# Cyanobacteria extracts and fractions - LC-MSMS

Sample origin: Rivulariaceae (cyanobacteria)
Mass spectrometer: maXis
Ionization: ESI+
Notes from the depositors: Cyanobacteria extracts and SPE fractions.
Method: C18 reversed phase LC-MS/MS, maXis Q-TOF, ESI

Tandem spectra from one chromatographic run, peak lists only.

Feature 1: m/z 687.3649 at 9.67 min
mz,intensity
142.9131,100
619.3756,34
685.4319,18
620.3876,9
623.3728,8
216.9038,7
164.8967,6
621.3781,6
160.9255,5
144.9138,4

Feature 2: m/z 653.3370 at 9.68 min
mz,intensity
142.9123,100
653.3401,73
650.3862,13
651.3945,8
619.3723,6
160.9251,4
144.9105,3
280.8806,2
617.3643,2

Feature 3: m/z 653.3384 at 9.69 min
mz,intensity
142.9127,100
653.3381,56
650.3909,11
651.3942,6
144.9119,4
160.9249,4
216.9030,2

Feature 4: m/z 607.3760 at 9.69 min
mz,intensity
607.3750,100
142.9125,49
605.4262,6
200.9293,4
604.4085,4
158.9388,2
565.5621,2
170.0070,2
160.9252,2
355.0608,2

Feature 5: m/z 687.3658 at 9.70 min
mz,intensity
142.9129,100
619.3745,30
621.3862,16
620.3762,12
685.4317,9
164.8961,8
607.3768,8
144.9090,7
623.3642,4
160.9268,3

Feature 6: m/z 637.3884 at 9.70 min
mz,intensity
637.3878,100
142.9126,10
634.1523,6
635.1453,6
310.2985,5
379.1833,4
635.3679,3
216.8994,3
635.3309,3
557.4315,2

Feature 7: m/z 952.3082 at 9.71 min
mz,intensity
541.1194,100
542.1185,53
433.0706,43
467.0984,39
543.1150,36
619.3750,32
142.9128,23
615.1365,22
355.0626,18
621.3851,17

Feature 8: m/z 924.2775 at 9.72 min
mz,intensity
355.0604,100
371.0923,44
429.0828,35
356.0602,33
359.0193,30
299.0497,28
357.0590,22
372.0915,16
223.0463,15
430.0836,14

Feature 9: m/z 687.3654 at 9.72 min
mz,intensity
142.9124,100
619.3762,51
621.3907,40
620.3778,25
685.4291,13
622.3934,10
607.3761,8
164.8974,7
144.9075,5
623.3922,4

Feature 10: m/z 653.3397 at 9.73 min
mz,intensity
142.9129,100
653.3393,52
651.4053,11
619.3804,11
80.9131,5
650.4098,5
144.9095,4
620.3749,4
160.9267,4
216.9029,3

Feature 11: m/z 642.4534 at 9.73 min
mz,intensity
639.3990,100
640.4043,72
499.4222,46
142.9140,36
500.4274,18
158.9412,9
501.4345,6
120.9302,6
639.3202,5
600.9926,5

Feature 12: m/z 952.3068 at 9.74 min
mz,intensity
541.1174,100
542.1202,47
433.0697,34
467.0971,34
543.1179,30
615.1384,25
435.0690,16
355.0615,15
434.0716,13
616.1378,12

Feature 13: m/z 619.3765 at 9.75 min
mz,intensity
142.9126,100
619.3765,14
540.0029,11
477.9837,4
160.9252,3
144.9090,3
558.0126,3
393.9629,2

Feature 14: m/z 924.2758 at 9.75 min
mz,intensity
355.0604,100
371.0929,48
429.0824,34
356.0606,34
359.0195,32
299.0496,27
357.0590,18
223.0456,17
372.0935,16
430.0838,15

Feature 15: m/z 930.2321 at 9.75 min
mz,intensity
930.2320,100
355.0613,66
357.0588,62
356.0610,56
299.0497,30
373.0900,28
431.0833,27
371.0936,27
359.0201,26
361.0178,24

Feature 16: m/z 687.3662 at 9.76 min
mz,intensity
142.9130,100
621.3920,82
619.3779,40
622.3950,25
620.3792,22
685.4368,12
623.3973,8
164.8966,8
607.3766,7
144.9083,4

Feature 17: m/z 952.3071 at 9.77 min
mz,intensity
541.1187,100
542.1194,44
543.1170,36
433.0706,35
467.0969,27
615.1375,17
355.0608,15
507.0921,15
616.1399,13
544.1172,11

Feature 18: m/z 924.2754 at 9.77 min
mz,intensity
355.0610,100
371.0927,42
359.0196,32
356.0615,32
429.0829,32
299.0492,29
357.0597,19
372.0939,16
223.0455,15
284.9961,14

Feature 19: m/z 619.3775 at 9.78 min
mz,intensity
142.9124,100
540.0043,19
619.3770,9
558.0154,8
477.9871,6
144.9092,5
475.9890,4
160.9248,4
393.9624,3
455.9817,3

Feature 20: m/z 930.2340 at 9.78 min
mz,intensity
930.2329,100
357.0573,60
355.0602,54
356.0607,39
299.0513,22
361.0183,21
431.0814,20
359.0211,20
371.0923,19
358.0613,19

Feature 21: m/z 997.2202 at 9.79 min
mz,intensity
541.1187,100
930.2305,71
929.2328,63
542.1212,60
931.2279,57
433.0696,48
543.1159,38
932.2283,32
507.0939,32
621.3932,31

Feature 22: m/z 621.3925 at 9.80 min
mz,intensity
621.3922,100
142.9125,56
540.0051,10
477.9849,3
160.9256,3
619.3792,3
558.0131,2
144.9093,2
475.9903,2
413.9706,2

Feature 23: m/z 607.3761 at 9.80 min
mz,intensity
607.3754,100
142.9123,39
160.9269,2
200.9321,2
605.3824,2
144.9059,2
437.1834,1
604.3959,1
149.0223,1
299.2968,1

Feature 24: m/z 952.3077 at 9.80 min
mz,intensity
621.3904,100
541.1148,36
622.3966,35
542.1165,25
543.1185,15
433.0680,14
434.0697,13
355.0602,13
467.0960,12
637.3848,11

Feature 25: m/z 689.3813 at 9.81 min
mz,intensity
621.3918,100
622.3959,37
142.9126,22
623.3960,11
144.9097,2
619.3785,2
624.3947,2
686.4261,2

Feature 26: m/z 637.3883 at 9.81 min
mz,intensity
637.3871,100
142.9119,10
635.1546,4
226.9308,3
379.1694,2
90.9445,2
310.2963,2
223.0589,2
557.4194,2
223.0354,2

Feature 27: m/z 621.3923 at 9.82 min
mz,intensity
621.3923,100
142.9126,51
540.0057,6
144.9087,2
477.9845,2
160.9253,2
558.0118,2
475.9911,1
393.9632,1
455.9845,1

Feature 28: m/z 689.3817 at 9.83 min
mz,intensity
621.3928,100
622.3954,40
142.9128,21
623.3927,9
619.3737,3
686.4407,2

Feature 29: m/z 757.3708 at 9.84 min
mz,intensity
621.3917,100
622.3962,39
142.9131,11
623.3969,10
624.3951,2

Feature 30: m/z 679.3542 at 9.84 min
mz,intensity
621.3916,100
622.3967,53
142.9115,17
623.3990,13
677.4012,5
608.3796,5
609.3795,3
641.4218,3
80.9131,3
144.9119,2

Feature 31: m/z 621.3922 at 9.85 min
mz,intensity
621.3918,100
142.9123,43
540.0037,5
160.9247,2
477.9861,2
144.9113,2
393.9630,1
558.0172,1
475.9887,1
455.9855,1

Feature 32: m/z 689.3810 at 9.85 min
mz,intensity
621.3923,100
622.3956,41
142.9125,17
623.3942,10
624.3934,3

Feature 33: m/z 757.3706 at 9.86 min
mz,intensity
621.3923,100
622.3958,37
623.3950,12
142.9128,10
624.3893,2

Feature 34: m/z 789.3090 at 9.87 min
mz,intensity
621.3919,100
622.3952,47
623.3959,14
142.9131,13
655.3420,3
624.3950,3
656.3504,2

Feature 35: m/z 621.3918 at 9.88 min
mz,intensity
621.3918,100
142.9123,47
540.0029,4
477.9843,2
160.9247,2
144.9093,2
558.0148,2
393.9635,1

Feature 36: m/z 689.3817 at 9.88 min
mz,intensity
621.3918,100
622.3959,44
142.9125,20
623.3936,11
624.3976,3

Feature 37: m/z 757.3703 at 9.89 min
mz,intensity
621.3914,100
622.3974,38
623.3965,14
142.9124,12
625.3853,3
690.4342,3

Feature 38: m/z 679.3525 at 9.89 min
mz,intensity
621.3923,100
622.3947,41
142.9127,14
623.3923,9
677.4322,3
624.3907,2
677.3972,2

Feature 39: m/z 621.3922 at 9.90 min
mz,intensity
621.3922,100
142.9124,44
540.0044,3
160.9247,2
144.9102,1
558.0150,1
477.9823,1

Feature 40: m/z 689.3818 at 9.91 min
mz,intensity
621.3921,100
622.3956,43
142.9124,16
623.3943,10

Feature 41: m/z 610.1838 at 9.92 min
mz,intensity
355.0599,100
239.0781,36
299.0482,34
356.0606,33
284.9961,33
357.0593,18
221.0662,18
167.0323,13
281.0376,13
149.0188,13

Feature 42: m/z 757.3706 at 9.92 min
mz,intensity
621.3922,100
622.3951,40
623.3928,13
142.9119,11
624.4010,3

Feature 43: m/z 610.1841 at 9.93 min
mz,intensity
355.0603,100
284.9957,40
239.0780,40
299.0489,38
356.0612,35
221.0664,20
357.0586,18
149.0193,17
266.9844,17
167.0324,16

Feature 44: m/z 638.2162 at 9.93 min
mz,intensity
142.9132,100
635.1201,13
636.1522,13
511.4437,11
181.0117,10
557.4274,10
64.9423,8
635.5493,8
219.0331,6
636.4297,6

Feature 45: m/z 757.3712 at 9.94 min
mz,intensity
621.3919,100
622.3965,44
623.3979,12
142.9126,10
624.3942,2

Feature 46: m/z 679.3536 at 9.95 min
mz,intensity
621.3928,100
622.3972,52
142.9122,20
623.3972,13
679.3563,4
625.3985,3
80.9115,2

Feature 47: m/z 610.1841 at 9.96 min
mz,intensity
355.0603,100
356.0612,38
299.0491,38
239.0783,37
284.9960,36
221.0660,20
357.0587,19
167.0319,17
149.0194,15
281.0376,15

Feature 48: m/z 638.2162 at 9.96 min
mz,intensity
142.9128,100
635.5641,17
299.0477,11
635.4406,11
355.0602,9
635.1007,9
635.1553,9
193.0101,8
197.0076,8
205.0018,8

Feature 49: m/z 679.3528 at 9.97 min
mz,intensity
621.3917,100
622.3959,40
142.9122,22
623.4008,11
624.3904,2

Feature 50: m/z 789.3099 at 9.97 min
mz,intensity
621.3925,100
622.3948,39
623.3960,18
142.9131,10
624.3953,4
655.3535,4
651.4023,3
625.3839,3
626.3925,3

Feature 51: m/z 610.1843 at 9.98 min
mz,intensity
355.0606,100
239.0788,45
284.9964,42
299.0486,42
356.0615,39
221.0657,22
167.0323,19
357.0592,18
266.9856,18
281.0373,17

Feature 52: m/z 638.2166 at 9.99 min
mz,intensity
142.9137,100
635.5532,22
635.1461,18
635.4168,17
235.0584,15
185.0048,15
183.0262,15
195.0283,15
258.0427,14
333.1480,14

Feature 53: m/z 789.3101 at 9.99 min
mz,intensity
621.3925,100
622.3959,44
142.9124,16
623.3934,14
655.3521,5
656.3630,4
625.3864,4
624.3860,4
657.3499,3

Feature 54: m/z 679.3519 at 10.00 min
mz,intensity
621.3912,100
622.3940,42
142.9120,14
623.3957,14
625.3848,4
677.3971,2

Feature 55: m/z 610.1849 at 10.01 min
mz,intensity
355.0602,100
239.0784,49
299.0508,42
284.9977,38
356.0619,35
221.0669,25
357.0583,21
149.0192,18
418.9901,14
300.0489,14

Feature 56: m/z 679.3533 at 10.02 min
mz,intensity
621.3929,100
622.3981,48
142.9126,21
623.3957,12

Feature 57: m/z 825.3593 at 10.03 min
mz,intensity
621.3929,100
622.3960,47
623.3940,13
655.3563,8
142.9128,5
689.3808,3
656.3539,3
757.3725,3
690.3928,2
624.3982,2

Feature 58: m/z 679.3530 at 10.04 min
mz,intensity
621.3931,100
622.3967,34
142.9120,15
623.3964,10
677.4476,2

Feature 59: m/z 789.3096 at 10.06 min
mz,intensity
621.3930,100
622.3947,38
623.3918,12
142.9132,12
655.3547,10
624.3959,4
656.3536,3
625.3832,2
653.3331,2
657.3506,2

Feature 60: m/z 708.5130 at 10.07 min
mz,intensity
551.3258,100
495.2632,97
607.3928,92
663.4548,71
621.3915,46
608.3950,43
664.4601,38
552.3275,36
496.2670,26
622.3979,21

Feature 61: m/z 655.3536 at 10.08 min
mz,intensity
142.9117,100
655.3545,79
619.3796,36
653.3436,30
620.3757,15
653.4202,12
80.9134,7
621.3871,7
125.9072,6
144.9114,5

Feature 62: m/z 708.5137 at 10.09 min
mz,intensity
551.3276,100
607.3901,93
495.2634,85
663.4556,69
552.3311,45
608.3962,38
664.4577,33
496.2668,30
621.3965,17
439.1989,17

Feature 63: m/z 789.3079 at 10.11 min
mz,intensity
621.3920,100
622.3940,37
142.9131,12
623.3942,10
124.0590,8
655.3463,5
653.3387,3
624.4031,2

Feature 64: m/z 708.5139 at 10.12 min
mz,intensity
607.3914,100
551.3268,96
495.2628,79
663.4545,66
608.3952,40
664.4579,38
552.3295,36
496.2665,29
439.1967,15
609.3968,8

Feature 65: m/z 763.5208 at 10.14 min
mz,intensity
101.0403,100
621.3937,44
625.3871,31
622.3911,23
624.3915,22
102.0968,20
142.9113,15
623.3949,12
626.3923,10
627.4014,9

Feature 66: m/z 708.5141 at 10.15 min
mz,intensity
551.3265,100
607.3904,85
495.2630,79
663.4546,59
608.3953,38
552.3312,38
664.4577,28
496.2677,27
621.3927,14
439.1966,14

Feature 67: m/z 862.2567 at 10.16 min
mz,intensity
355.0605,100
237.0633,73
621.3897,37
371.0911,36
622.3962,34
356.0633,28
359.0188,27
429.0839,26
299.0480,26
284.9951,18

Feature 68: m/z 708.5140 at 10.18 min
mz,intensity
607.3925,100
551.3259,97
495.2620,78
663.4552,78
621.3918,56
608.3943,43
664.4564,40
552.3298,37
496.2652,34
639.4025,18

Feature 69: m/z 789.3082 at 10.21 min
mz,intensity
621.3930,100
622.3979,44
142.9117,14
623.3908,10
651.4027,8
655.3486,4
625.3906,3
624.4089,3
188.0126,2
654.4139,2

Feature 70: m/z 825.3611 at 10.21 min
mz,intensity
621.3920,100
622.3957,39
623.3898,10
689.3826,5
625.3922,4
142.9106,3
690.3775,3
691.3677,2

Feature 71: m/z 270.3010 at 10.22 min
mz,intensity
270.3010,100
186.2010,23
226.2353,15
268.2497,6
187.2033,6
227.2418,3
184.0888,3
254.2275,3
102.0978,2
184.1866,2

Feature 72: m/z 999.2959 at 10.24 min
mz,intensity
355.0595,100
371.0931,56
429.0818,42
356.0604,35
359.0196,30
299.0494,26
357.0586,21
372.0930,21
223.0454,16
445.1143,15

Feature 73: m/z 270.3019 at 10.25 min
mz,intensity
270.3007,100
186.2000,30
226.2375,15
230.1217,5
227.2418,4
184.1871,3

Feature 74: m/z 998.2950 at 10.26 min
mz,intensity
355.0608,100
371.0926,57
429.0820,40
356.0608,35
359.0192,34
299.0498,32
445.1142,22
357.0573,19
372.0926,18
223.0459,17

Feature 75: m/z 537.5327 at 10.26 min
mz,intensity
282.2656,100
299.2932,20
281.2816,17
283.2697,17
300.2947,5
284.2703,2
225.0246,2
537.5371,2

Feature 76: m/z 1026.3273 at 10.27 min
mz,intensity
541.1179,100
542.1183,53
615.1410,32
507.0953,25
355.0611,23
299.0515,21
467.0981,20
543.1148,19
429.0814,16
621.3892,13

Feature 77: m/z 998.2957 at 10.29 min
mz,intensity
355.0608,100
371.0928,50
429.0826,34
359.0200,34
299.0494,28
356.0608,28
372.0935,21
357.0591,19
445.1140,18
430.0838,14

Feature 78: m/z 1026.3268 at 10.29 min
mz,intensity
541.1183,100
542.1210,38
467.0978,30
543.1209,28
507.0906,24
615.1401,23
355.0641,16
468.1022,15
544.1171,15
617.1354,15

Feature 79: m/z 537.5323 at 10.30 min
mz,intensity
282.2655,100
299.2921,28
283.2684,19
281.2819,17
300.2947,7
535.2665,4
225.0272,3
537.5253,3
284.2754,2

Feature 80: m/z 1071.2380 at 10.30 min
mz,intensity
541.1187,100
1004.2493,76
1003.2548,69
1005.2523,57
615.1396,39
1006.2542,36
542.1198,34
507.0940,34
543.1204,31
467.0941,27

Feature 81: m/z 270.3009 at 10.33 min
mz,intensity
270.2998,100
186.2008,31
226.2365,8
227.2354,6
254.2349,5
102.0977,4
97.0685,4
204.0364,4
268.2511,4
184.1810,3

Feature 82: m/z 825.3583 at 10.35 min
mz,intensity
621.3923,100
622.3946,44
623.3987,11
142.9135,6
689.3793,6

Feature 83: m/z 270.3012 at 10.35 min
mz,intensity
270.3014,100
186.2001,26
226.2342,11
230.1203,3

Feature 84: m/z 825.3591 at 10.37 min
mz,intensity
621.3942,100
622.3975,47
623.3973,15
142.9112,6
689.3802,4
757.3639,3
690.3775,2
627.4072,2

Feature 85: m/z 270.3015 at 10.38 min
mz,intensity
270.3004,100
186.2004,37
226.2347,19
102.0968,6
187.2043,5
103.0992,4

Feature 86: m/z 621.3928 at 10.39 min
mz,intensity
621.3917,100
142.9124,49
540.0031,6
477.9871,4
160.9258,2
144.9100,2
558.0142,2
475.9860,1
455.9790,1
413.9715,1

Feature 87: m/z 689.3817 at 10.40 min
mz,intensity
621.3927,100
622.3955,40
142.9127,18
623.3975,12
686.4437,5
624.3951,2

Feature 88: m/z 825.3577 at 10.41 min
mz,intensity
621.3929,100
622.3970,60
623.3969,15
142.9140,6
624.4003,4
627.3947,4
689.3810,3
654.4347,2

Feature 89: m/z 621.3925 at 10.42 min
mz,intensity
621.3928,100
142.9128,44
540.0048,7
160.9258,2
477.9860,2
558.0142,2
144.9099,2
475.9908,2
331.9431,1
455.9834,1

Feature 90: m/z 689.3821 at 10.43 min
mz,intensity
621.3908,100
622.3943,35
142.9124,21
623.3970,12
686.4370,6
624.4046,4

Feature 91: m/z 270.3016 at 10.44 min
mz,intensity
270.3018,100
186.2001,27
226.2367,12
184.1833,5
268.2448,4
80.0156,4
254.2313,3
100.0798,3
83.0513,3
187.2100,3

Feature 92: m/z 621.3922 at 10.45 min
mz,intensity
621.3926,100
142.9128,51
540.0041,11
477.9807,6
558.0175,4
475.9856,3
393.9633,2
413.9695,2
331.9435,2
455.9839,2

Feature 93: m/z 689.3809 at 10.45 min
mz,intensity
621.3914,100
622.3950,45
142.9128,19
623.3984,16
686.4459,10
624.4080,5
687.4306,3

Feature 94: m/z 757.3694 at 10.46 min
mz,intensity
621.3908,100
622.3964,38
142.9122,15
623.4030,11
624.3860,3
689.3865,2

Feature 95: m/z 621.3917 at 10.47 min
mz,intensity
621.3929,100
142.9124,48
540.0021,14
477.9858,6
558.0154,5
144.9094,4
393.9595,3
160.9231,3
475.9899,3
455.9832,2

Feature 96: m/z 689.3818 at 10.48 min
mz,intensity
621.3909,100
622.3959,44
142.9121,28
686.4407,16
623.4001,15
624.4056,7
360.0213,6
361.0125,5
239.0781,5
431.0851,4

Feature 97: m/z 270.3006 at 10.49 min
mz,intensity
270.3016,100
186.2009,38
226.2353,9
83.0515,7
187.2037,7
268.2554,6
98.0728,3

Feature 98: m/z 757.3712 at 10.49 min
mz,intensity
621.3920,100
622.3971,43
142.9133,25
623.3967,20
624.4061,5
160.9267,3
561.3881,3
640.4289,2
627.3995,2
226.9286,2

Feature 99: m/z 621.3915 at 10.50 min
mz,intensity
621.3920,100
142.9122,53
540.0026,12
477.9839,7
558.0159,4
619.3942,3
561.3930,3
475.9900,2
541.0104,2
351.9502,2

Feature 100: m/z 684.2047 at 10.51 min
mz,intensity
359.0187,100
429.0830,74
355.0615,66
621.3919,41
239.0786,33
341.0070,33
299.0477,28
225.0232,26
284.9973,22
361.0173,20
